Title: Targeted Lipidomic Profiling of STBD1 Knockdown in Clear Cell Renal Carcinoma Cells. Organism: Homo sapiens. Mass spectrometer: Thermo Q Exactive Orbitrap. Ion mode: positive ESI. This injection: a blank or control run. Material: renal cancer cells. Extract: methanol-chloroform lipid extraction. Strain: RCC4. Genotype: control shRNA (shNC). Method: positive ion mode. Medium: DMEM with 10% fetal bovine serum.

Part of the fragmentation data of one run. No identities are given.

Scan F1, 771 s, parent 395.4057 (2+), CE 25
80.728 (6); 97.480 (11); 97.485 (10); 100.895 (6); 138.259 (6)
192.350 (6); 206.862 (5); 208.494 (5); 257.790 (7); 337.850 (10)
372.875 (10); 386.892 (96); 387.395 (28); 395.406 (100)

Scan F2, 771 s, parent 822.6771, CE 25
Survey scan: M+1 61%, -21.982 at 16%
86.097 (4); 184.073 (73); 822.679 (100)

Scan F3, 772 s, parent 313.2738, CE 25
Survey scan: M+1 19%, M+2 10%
85.102 (46); 86.940 (53); 102.912 (45); 143.995 (51); 244.871 (49)
251.989 (46); 271.225 (50); 288.697 (43); 313.273 (100)

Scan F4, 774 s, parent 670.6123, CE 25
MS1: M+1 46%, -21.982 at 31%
167.657 (1); 670.611 (100)

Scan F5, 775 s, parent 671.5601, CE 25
671.616 (100)

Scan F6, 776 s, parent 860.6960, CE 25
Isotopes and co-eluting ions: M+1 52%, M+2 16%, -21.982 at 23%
184.073 (1); 202.025 (1); 218.190 (1); 427.357 (1); 860.695 (100)

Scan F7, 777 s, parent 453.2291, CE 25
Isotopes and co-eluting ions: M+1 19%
102.128 (100)

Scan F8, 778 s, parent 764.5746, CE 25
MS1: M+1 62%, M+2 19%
102.128 (100)

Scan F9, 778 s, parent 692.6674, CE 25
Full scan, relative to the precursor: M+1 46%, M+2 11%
105.127 (5); 132.971 (5); 226.951 (9); 229.183 (6); 252.268 (9)
263.237 (9); 264.269 (100); 280.264 (19); 282.279 (10); 308.048 (6)
338.798 (5); 525.598 (6); 612.606 (9); 630.619 (28)

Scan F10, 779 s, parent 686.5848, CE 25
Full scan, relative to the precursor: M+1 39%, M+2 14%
118.914 (15); 196.061 (17); 512.941 (16); 548.001 (17); 571.548 (25)
686.582 (100)

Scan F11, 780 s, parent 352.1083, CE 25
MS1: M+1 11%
102.128 (100); 195.135 (7); 213.273 (7); 261.113 (6); 322.912 (6)

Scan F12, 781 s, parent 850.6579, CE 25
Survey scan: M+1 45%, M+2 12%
120.967 (6); 122.840 (1); 164.008 (10); 184.074 (3); 259.100 (1)
373.069 (1); 437.263 (2); 465.665 (1); 471.361 (1); 687.631 (3)
709.614 (6); 782.217 (2); 807.588 (3); 850.653 (100)

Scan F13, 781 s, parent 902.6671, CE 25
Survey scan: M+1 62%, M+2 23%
165.001 (4); 834.680 (100)

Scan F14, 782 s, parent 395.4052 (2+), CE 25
81.245 (5); 95.244 (5); 105.190 (7); 337.851 (7); 345.563 (5)
386.892 (96); 387.394 (28); 395.406 (100); 450.817 (7); 474.733 (5)
580.543 (12); 732.734 (6); 739.480 (5); 762.906 (5)

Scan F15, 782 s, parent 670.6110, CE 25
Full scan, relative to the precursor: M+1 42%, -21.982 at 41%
167.657 (1); 670.611 (100)

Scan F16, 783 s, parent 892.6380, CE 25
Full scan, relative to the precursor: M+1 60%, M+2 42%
146.982 (4); 834.680 (100)

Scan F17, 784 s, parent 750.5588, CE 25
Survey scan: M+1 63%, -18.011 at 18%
88.113 (100); 530.985 (4); 593.641 (5)

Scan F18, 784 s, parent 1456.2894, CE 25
103.900 (6); 156.101 (6); 159.108 (6); 174.855 (8); 203.958 (7)
824.390 (7); 834.680 (72); 835.683 (100)

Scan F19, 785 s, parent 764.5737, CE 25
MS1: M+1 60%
102.128 (100)

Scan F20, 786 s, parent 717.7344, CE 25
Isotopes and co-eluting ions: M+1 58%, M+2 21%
125.108 (100); 242.924 (9); 335.746 (8); 512.436 (8); 593.635 (99)
717.729 (26)

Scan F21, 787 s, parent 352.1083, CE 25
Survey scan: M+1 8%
102.128 (100); 183.093 (6); 293.797 (5)

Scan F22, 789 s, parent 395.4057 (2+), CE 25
75.777 (3); 97.485 (4); 228.701 (4); 240.580 (4); 270.399 (4)
329.201 (4); 337.849 (11); 386.892 (81); 387.393 (16); 395.406 (100)

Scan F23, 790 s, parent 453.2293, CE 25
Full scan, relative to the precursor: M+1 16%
102.128 (100)

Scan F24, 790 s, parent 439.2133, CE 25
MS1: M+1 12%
83.763 (6); 88.113 (44); 88.722 (7); 97.479 (13); 97.485 (14)
102.128 (100); 114.473 (5); 115.258 (6); 121.050 (5)

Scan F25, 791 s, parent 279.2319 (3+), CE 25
79.055 (12); 80.949 (100); 81.071 (17); 95.086 (21); 97.479 (12)
107.086 (13); 109.101 (16); 121.102 (13); 147.117 (11); 149.097 (10)
243.211 (12); 261.222 (13); 279.231 (100); 580.559 (33)

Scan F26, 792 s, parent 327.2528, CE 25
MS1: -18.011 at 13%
81.071 (30); 83.086 (27); 89.060 (49); 95.086 (20); 97.102 (25)
109.102 (29); 109.844 (17); 127.112 (55); 133.086 (21); 135.117 (16)
249.267 (17); 320.795 (19); 327.252 (100)

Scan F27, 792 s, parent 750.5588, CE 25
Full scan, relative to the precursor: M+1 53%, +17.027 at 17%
88.113 (100); 216.924 (4)

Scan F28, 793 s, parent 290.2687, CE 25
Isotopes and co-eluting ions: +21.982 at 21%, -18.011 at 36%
90.977 (5); 164.919 (9); 221.936 (6); 232.137 (6); 242.247 (12)
290.267 (100)

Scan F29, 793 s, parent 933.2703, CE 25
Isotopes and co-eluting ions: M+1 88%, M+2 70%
141.865 (78); 227.163 (95); 361.991 (93); 431.875 (94); 692.387 (94)
899.317 (100)

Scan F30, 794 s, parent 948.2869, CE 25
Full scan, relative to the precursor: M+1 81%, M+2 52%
97.479 (100); 97.486 (44); 107.479 (34); 142.492 (27); 196.127 (32)
221.799 (29); 223.274 (30)

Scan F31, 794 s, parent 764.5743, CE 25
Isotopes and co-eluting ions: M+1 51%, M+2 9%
102.128 (100)

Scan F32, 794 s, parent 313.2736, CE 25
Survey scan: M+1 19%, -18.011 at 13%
81.071 (57); 84.061 (42); 95.086 (91); 244.870 (70); 271.228 (59)
313.273 (100)

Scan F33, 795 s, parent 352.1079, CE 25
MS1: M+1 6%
102.128 (100); 297.176 (5); 300.824 (5); 300.859 (5); 316.742 (4)

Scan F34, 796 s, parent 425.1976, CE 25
88.113 (95); 90.977 (100); 102.127 (37); 220.935 (63)

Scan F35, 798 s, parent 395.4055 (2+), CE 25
97.479 (13); 97.486 (10); 123.092 (5); 214.620 (5); 214.641 (5)
337.849 (11); 386.892 (97); 387.393 (34); 395.406 (100); 548.979 (5)
635.381 (6); 640.250 (5); 657.582 (5); 737.006 (5)

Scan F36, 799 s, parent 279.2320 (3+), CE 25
80.949 (99); 95.086 (21); 97.480 (29); 103.585 (10); 107.086 (15)
109.102 (11); 121.102 (18); 135.117 (12); 141.128 (11); 149.023 (27)
243.211 (20); 261.221 (22); 279.232 (100); 630.083 (9)

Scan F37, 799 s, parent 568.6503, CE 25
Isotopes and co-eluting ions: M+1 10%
197.793 (6); 212.758 (6); 221.221 (6); 343.260 (6); 517.155 (6)
551.624 (33); 568.648 (100)

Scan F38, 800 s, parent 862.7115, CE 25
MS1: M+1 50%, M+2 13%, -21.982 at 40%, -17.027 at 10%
95.857 (5); 220.189 (1); 285.912 (1); 858.292 (2); 862.710 (100)

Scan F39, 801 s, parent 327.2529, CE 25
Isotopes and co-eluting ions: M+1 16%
79.920 (25); 81.070 (35); 89.060 (48); 95.086 (32); 97.101 (24)
109.102 (43); 112.883 (26); 127.112 (77); 147.050 (24); 168.074 (25)
217.195 (28); 225.223 (32); 327.252 (100)

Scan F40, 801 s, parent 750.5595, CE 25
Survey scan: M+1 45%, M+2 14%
88.113 (100); 207.782 (4); 277.846 (4); 331.075 (4); 485.153 (4)
502.306 (5)

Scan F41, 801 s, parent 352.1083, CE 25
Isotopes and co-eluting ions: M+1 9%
97.482 (21); 102.128 (100); 108.962 (5); 176.739 (4); 181.714 (4)
183.653 (4)

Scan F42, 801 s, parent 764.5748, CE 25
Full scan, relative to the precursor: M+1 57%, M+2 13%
102.128 (100)

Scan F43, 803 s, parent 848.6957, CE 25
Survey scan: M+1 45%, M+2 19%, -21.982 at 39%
184.073 (13); 238.043 (4); 340.229 (3); 580.523 (14); 674.306 (4)
848.695 (100)

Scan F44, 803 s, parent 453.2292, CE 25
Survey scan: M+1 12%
102.128 (100)

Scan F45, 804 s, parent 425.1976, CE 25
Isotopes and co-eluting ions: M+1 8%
88.113 (100); 102.128 (53); 178.215 (34); 220.936 (36); 301.029 (29)
344.051 (27)

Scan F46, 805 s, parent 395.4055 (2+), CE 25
85.041 (5); 85.341 (4); 97.484 (6); 100.106 (5); 195.312 (4)
282.891 (5); 337.849 (19); 362.327 (5); 386.891 (100); 387.393 (22)
395.405 (98); 522.601 (6); 732.736 (8)

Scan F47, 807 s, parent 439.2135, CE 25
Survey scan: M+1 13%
88.113 (47); 102.128 (100); 288.254 (5)

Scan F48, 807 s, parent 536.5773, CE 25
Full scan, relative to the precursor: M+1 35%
85.102 (9); 256.263 (100); 284.295 (85); 299.064 (4); 536.576 (48)

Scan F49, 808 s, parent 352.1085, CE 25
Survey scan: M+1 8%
102.128 (100)

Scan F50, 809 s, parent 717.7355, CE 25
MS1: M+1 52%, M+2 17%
125.107 (100); 165.989 (8); 213.890 (9); 271.073 (7); 338.788 (7)
348.003 (7); 348.993 (7); 390.837 (8); 522.593 (9); 593.633 (98)
674.689 (17)

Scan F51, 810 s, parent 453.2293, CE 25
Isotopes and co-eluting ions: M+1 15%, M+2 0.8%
102.128 (100)

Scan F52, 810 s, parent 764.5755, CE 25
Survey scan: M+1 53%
102.128 (100)

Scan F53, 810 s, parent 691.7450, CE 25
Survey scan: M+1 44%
138.972 (2); 170.154 (34); 297.191 (2); 312.153 (2); 522.597 (24)
562.951 (2); 691.744 (100)

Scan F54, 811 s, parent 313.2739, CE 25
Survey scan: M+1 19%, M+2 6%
80.477 (34); 81.071 (38); 97.484 (100); 99.615 (32); 101.170 (33)
179.247 (34); 249.774 (36); 313.273 (99)

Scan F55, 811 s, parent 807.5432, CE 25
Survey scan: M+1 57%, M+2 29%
252.302 (4); 270.311 (4); 436.803 (4); 455.714 (4); 533.658 (4)
580.504 (16); 718.178 (4); 807.542 (100)

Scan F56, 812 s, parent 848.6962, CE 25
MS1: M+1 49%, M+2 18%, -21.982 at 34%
146.904 (1); 178.132 (1); 184.074 (2); 393.729 (1); 578.555 (1)
834.677 (1); 848.695 (100)

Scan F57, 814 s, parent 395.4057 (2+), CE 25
97.484 (5); 195.058 (4); 358.364 (5); 386.843 (8); 386.892 (100)
387.394 (27); 395.406 (99); 522.600 (5); 732.741 (8)

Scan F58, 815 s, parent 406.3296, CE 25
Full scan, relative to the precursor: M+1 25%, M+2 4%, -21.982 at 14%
142.107 (4); 279.189 (5); 341.847 (4); 360.324 (100); 406.329 (90)

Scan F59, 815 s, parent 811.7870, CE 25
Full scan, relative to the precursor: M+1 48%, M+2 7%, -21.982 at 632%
119.000 (3); 146.982 (4); 179.163 (3); 320.979 (3); 351.120 (4)
423.202 (4); 433.715 (4); 488.868 (4); 540.750 (4); 783.472 (4)
811.786 (100)

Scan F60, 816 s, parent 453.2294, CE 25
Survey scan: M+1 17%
102.128 (100)

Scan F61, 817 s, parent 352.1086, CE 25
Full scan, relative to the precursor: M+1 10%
102.128 (100)

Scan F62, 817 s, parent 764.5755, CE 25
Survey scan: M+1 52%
102.128 (100)

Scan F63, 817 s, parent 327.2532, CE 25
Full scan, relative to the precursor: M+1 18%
81.071 (36); 89.060 (50); 95.087 (31); 97.102 (33); 102.943 (23)
109.102 (46); 127.112 (65); 133.086 (32); 271.229 (34); 327.253 (100)

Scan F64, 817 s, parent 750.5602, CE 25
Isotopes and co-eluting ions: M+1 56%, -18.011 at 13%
88.113 (100); 97.480 (6); 97.485 (5); 108.500 (5); 186.333 (5)
216.923 (6)

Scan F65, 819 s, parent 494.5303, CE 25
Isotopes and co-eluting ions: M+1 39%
80.054 (5); 135.883 (5); 365.163 (6); 494.530 (100)

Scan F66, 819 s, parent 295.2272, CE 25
78.059 (39); 90.977 (87); 277.216 (100); 295.226 (93)

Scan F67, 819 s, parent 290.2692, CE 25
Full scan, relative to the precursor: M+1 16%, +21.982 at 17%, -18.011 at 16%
122.081 (8); 242.248 (12); 290.267 (100)

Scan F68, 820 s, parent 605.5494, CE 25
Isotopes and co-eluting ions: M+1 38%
88.886 (3); 227.248 (3); 291.221 (3); 338.272 (3); 343.814 (3)
546.255 (3); 605.549 (100)

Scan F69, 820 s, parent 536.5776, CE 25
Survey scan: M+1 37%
79.146 (2); 89.728 (2); 97.465 (2); 132.533 (2); 136.288 (2)
199.969 (2); 297.609 (2); 299.061 (3); 356.618 (2); 536.577 (100)

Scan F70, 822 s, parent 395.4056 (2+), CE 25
96.367 (4); 97.483 (4); 122.947 (4); 139.988 (3); 337.849 (10)
358.365 (6); 363.242 (4); 386.892 (75); 387.393 (15); 395.406 (100)
732.747 (5)

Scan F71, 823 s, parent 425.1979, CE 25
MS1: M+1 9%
88.113 (100); 90.977 (70); 220.934 (86); 288.922 (39); 416.383 (29)

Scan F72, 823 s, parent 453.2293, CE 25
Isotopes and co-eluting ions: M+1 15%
102.128 (100)

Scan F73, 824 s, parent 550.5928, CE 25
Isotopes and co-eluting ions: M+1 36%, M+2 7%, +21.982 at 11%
85.102 (18); 228.231 (10); 256.263 (100); 256.289 (8); 284.295 (13)

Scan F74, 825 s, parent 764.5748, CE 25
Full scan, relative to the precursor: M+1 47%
102.128 (100)

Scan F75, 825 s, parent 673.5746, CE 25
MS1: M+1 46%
230.166 (4); 525.859 (3); 638.672 (2); 673.574 (100)

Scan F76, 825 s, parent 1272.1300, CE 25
647.559 (100)

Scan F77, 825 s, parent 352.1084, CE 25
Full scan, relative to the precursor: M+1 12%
80.251 (5); 97.485 (14); 102.128 (100); 179.293 (6); 207.743 (5)
316.240 (5)

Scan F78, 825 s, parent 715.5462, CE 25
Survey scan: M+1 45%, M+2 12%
90.977 (14); 97.482 (9); 120.384 (4); 159.407 (5); 227.602 (4)
647.558 (100); 662.217 (5)

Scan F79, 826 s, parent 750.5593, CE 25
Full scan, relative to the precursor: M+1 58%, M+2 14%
88.113 (100); 226.952 (5)

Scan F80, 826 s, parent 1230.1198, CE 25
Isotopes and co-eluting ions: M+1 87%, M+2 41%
227.216 (12); 580.516 (44); 605.546 (44); 647.561 (100); 676.354 (13)
777.669 (12); 911.143 (12); 1069.196 (12)

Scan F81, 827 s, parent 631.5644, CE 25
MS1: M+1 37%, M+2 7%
84.895 (5); 206.147 (6); 218.185 (5); 358.677 (6); 423.371 (6)
482.320 (6); 582.515 (7); 631.562 (100)

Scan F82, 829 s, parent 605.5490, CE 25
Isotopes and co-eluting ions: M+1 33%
97.479 (6); 97.484 (12); 171.511 (5); 179.463 (5); 209.119 (6)
276.301 (6); 605.548 (100)

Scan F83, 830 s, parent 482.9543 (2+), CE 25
91.752 (6); 140.144 (68); 413.386 (5); 426.394 (4); 482.954 (43)
825.764 (100); 826.767 (28)

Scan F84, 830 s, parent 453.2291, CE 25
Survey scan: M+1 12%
102.128 (100)

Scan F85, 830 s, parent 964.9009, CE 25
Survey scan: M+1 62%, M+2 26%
84.082 (2); 140.144 (50); 825.764 (42); 851.783 (3); 964.901 (100)

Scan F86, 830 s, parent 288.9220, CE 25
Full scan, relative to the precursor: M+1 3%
90.977 (100); 97.483 (6); 220.935 (45)

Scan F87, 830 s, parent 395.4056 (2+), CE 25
97.482 (6); 337.850 (6); 386.892 (100); 387.394 (30); 395.406 (95)
447.381 (4); 565.649 (4)

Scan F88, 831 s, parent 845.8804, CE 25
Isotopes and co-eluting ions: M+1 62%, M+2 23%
93.982 (3); 93.987 (5); 129.115 (3); 144.020 (3); 163.942 (2)
184.074 (13); 202.020 (2); 306.279 (15); 324.291 (10); 457.261 (3)
522.598 (15); 845.880 (100)

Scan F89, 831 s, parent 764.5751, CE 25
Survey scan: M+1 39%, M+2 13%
102.128 (100)

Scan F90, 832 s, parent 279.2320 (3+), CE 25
80.949 (86); 90.977 (11); 95.086 (32); 97.482 (19); 121.102 (20)
138.347 (10); 140.793 (9); 149.023 (11); 214.784 (9); 239.876 (9)
243.212 (18); 261.222 (23); 279.231 (100); 782.743 (12)

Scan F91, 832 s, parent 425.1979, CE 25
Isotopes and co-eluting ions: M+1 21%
88.113 (100); 90.977 (44); 102.128 (38); 220.934 (77); 288.922 (36)
305.944 (31)
